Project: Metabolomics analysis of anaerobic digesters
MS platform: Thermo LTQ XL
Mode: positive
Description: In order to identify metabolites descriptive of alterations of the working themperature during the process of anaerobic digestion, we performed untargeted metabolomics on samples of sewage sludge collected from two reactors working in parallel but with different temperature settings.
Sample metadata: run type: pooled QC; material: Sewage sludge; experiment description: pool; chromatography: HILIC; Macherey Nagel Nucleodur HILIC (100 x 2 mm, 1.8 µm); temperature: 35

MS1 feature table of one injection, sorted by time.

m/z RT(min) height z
103.955 5.82 1.2e4 -
81.520 5.82 8.2e3 -
152.959 5.84 2.5e4 -
371.052 5.84 1.3e4 -
81.044 5.84 9.3e3 -
138.091 5.84 8.3e3 -
228.093 5.85 1.8e4 -
228.103 5.85 1.6e4 -
286.107 5.85 1.5e4 -
326.067 5.85 1.1e4 -
152.053 5.85 1.1e4 -
277.128 5.85 7.9e3 -
69.044 5.87 2.4e5 -
88.075 5.87 2.0e5 -
378.321 5.87 1.0e4 -
114.066 5.87 7.9e3 -
372.347 5.88 1.9e4 -
228.092 5.88 1.7e4 -
152.053 5.88 1.4e4 -
206.024 5.88 7.7e3 -
339.141 5.90 7.9e4 1
165.113 5.90 3.9e4 -
268.096 5.90 2.3e4 -
200.023 5.90 1.2e4 -
250.079 5.90 1.0e4 -
268.099 5.90 9.7e3 -
229.101 5.91 8.4e4 -
495.193 5.91 3.9e4 1
111.066 5.91 3.4e4 -
130.158 5.91 2.8e4 -
553.209 5.91 1.7e4 -
113.047 5.91 1.6e4 -
244.263 5.91 1.3e4 -
153.053 5.91 1.2e4 -
229.095 5.91 1.1e4 -
390.036 5.91 9.5e3 -
80.993 5.93 8.0e3 -
308.095 5.99 1.1e4 -
269.100 5.99 8.4e3 -
411.321 5.99 8.1e3 -
266.053 6.00 9.1e4 1
170.128 6.00 7.8e3 -
112.895 6.02 2.3e4 -
113.071 6.02 1.8e4 -
379.147 6.03 1.8e4 -
448.274 6.03 1.8e4 -
112.053 6.03 1.4e4 -
550.627 6.03 7.6e3 -
286.150 6.05 4.8e4 -
430.264 6.05 2.0e4 -
113.047 6.05 9.9e3 -
114.892 6.06 9.8e3 -
144.982 6.08 1.2e5 -
165.109 6.08 2.9e4 -
526.430 6.08 1.3e4 -
268.052 6.08 1.1e4 -
207.159 6.08 9.8e3 -
112.054 6.08 9.3e3 -
522.595 6.08 8.4e3 -
112.048 6.09 3.3e4 -
112.053 6.09 2.5e4 -
152.053 6.09 1.2e4 -
60.044 6.11 2.6e5 -
268.097 6.11 1.8e4 -
453.330 6.11 1.3e4 -
453.354 6.11 1.0e4 -
451.193 6.11 8.7e3 -
120.966 6.13 2.0e4 -
79.989 6.14 3.3e5 -
124.086 6.14 1.9e4 -
104.992 6.16 2.3e4 -
469.203 6.16 1.3e4 -
113.071 6.16 1.3e4 -
114.091 6.17 1.0e4 -
453.326 6.19 1.6e4 -
254.175 6.20 4.0e4 -
453.358 6.20 1.6e4 -
120.966 6.22 1.4e4 -
307.063 6.22 1.3e4 -
290.085 6.22 1.2e4 -
59.061 6.22 1.1e4 -
190.012 6.23 2.0e4 -
498.400 6.23 2.0e4 1
477.312 6.23 1.2e4 -
454.336 6.23 9.7e3 -
477.308 6.25 1.8e4 -
268.097 6.25 1.0e4 -
344.227 6.25 9.3e3 -
183.062 6.25 8.3e3 -
590.425 6.25 7.7e3 -
511.395 6.26 1.8e5 1
306.059 6.26 1.2e5 -
326.378 6.26 5.6e4 1
165.109 6.26 2.0e4 -
468.388 6.26 1.0e4 -
164.113 6.26 8.9e3 -
308.058 6.26 8.0e3 -
269.107 6.28 3.2e4 -
453.333 6.28 1.9e4 -
81.987 6.28 1.5e4 -
342.212 6.31 4.7e4 -
453.323 6.31 1.2e4 -
472.186 6.31 1.1e4 -
101.071 6.32 2.3e5 -
476.305 6.32 7.6e4 -
497.234 6.32 2.8e4 -
459.350 6.32 1.8e4 -
334.295 6.32 1.0e4 -
164.106 6.34 1.1e4 -
326.156 6.35 1.4e4 -
378.321 6.35 8.7e3 -
394.352 6.35 8.5e3 -
360.222 6.37 3.2e4 -
381.152 6.37 1.9e4 -
286.310 6.37 1.0e4 -
406.202 6.38 1.2e5 -
471.182 6.38 4.4e4 -
165.109 6.38 3.2e4 -
124.087 6.38 1.4e4 -
438.378 6.38 1.2e4 -
302.145 6.38 9.4e3 -
344.166 6.38 9.0e3 -
230.247 6.40 1.8e5 1
363.141 6.40 1.6e4 -
332.330 6.40 1.6e4 -
356.388 6.40 1.4e4 -
302.268 6.40 1.2e4 -
218.211 6.40 9.2e3 -
244.092 6.41 1.5e5 1
270.315 6.41 1.7e4 -
282.048 6.41 1.7e4 -
60.044 6.43 2.7e5 -
118.086 6.43 5.1e4 -
83.060 6.43 1.6e4 -
290.260 6.43 8.5e3 -
303.308 6.43 7.7e3 -
111.066 6.44 2.5e4 -
487.176 6.44 1.4e4 -
165.113 6.46 5.5e4 -
407.205 6.46 3.0e4 -
495.219 6.46 8.7e3 -
304.299 6.47 1.6e5 1
474.289 6.49 1.8e4 -
81.987 6.49 1.3e4 -
247.209 6.49 1.1e4 -
146.094 6.50 1.0e4 -
274.264 6.52 5.1e4 -
274.286 6.52 4.5e4 1
274.261 6.52 3.8e4 -
212.118 6.52 1.2e4 -
112.625 6.52 7.6e3 -
60.044 6.53 2.8e5 -
274.280 6.53 1.2e5 1
274.266 6.53 1.1e5 1
274.258 6.53 4.5e4 -
274.252 6.53 2.9e4 -
274.250 6.53 2.0e4 -
358.342 6.55 5.1e4 1
274.405 6.55 2.6e4 -
274.237 6.55 1.9e4 -
112.896 6.55 1.3e4 -
503.376 6.55 1.0e4 -
300.289 6.56 1.6e5 1
274.299 6.56 1.7e4 -
274.234 6.56 1.1e4 -
276.280 6.58 1.2e5 -
274.247 6.58 2.0e4 -
274.302 6.58 1.6e4 -
83.060 6.58 1.5e4 -
274.339 6.58 1.3e4 -
207.159 6.58 7.8e3 -
274.241 6.59 1.5e4 -
274.267 6.61 7.9e4 -
274.238 6.61 1.8e4 -
124.087 6.61 8.1e3 -
521.334 6.62 1.8e4 -
468.389 6.62 8.1e3 -
286.273 6.64 2.7e4 -
275.284 6.64 1.7e4 -
285.102 6.64 1.6e4 -
112.888 6.64 1.3e4 -
369.429 6.64 1.3e4 -
325.072 6.64 1.1e4 -
513.229 6.64 9.4e3 -
272.258 6.65 1.6e5 1
330.311 6.65 4.5e4 1
242.237 6.65 1.5e4 -
81.987 6.65 1.3e4 -
194.646 6.65 7.8e3 -
275.271 6.67 4.2e4 -
274.294 6.67 2.4e4 -
541.261 6.67 2.2e4 1
399.357 6.67 1.2e4 -
274.318 6.67 1.2e4 -
242.284 6.68 1.8e5 -
368.425 6.68 4.6e4 -
585.425 6.68 2.4e4 2
318.279 6.68 1.1e4 -
274.339 6.68 1.1e4 -
274.209 6.68 1.0e4 -
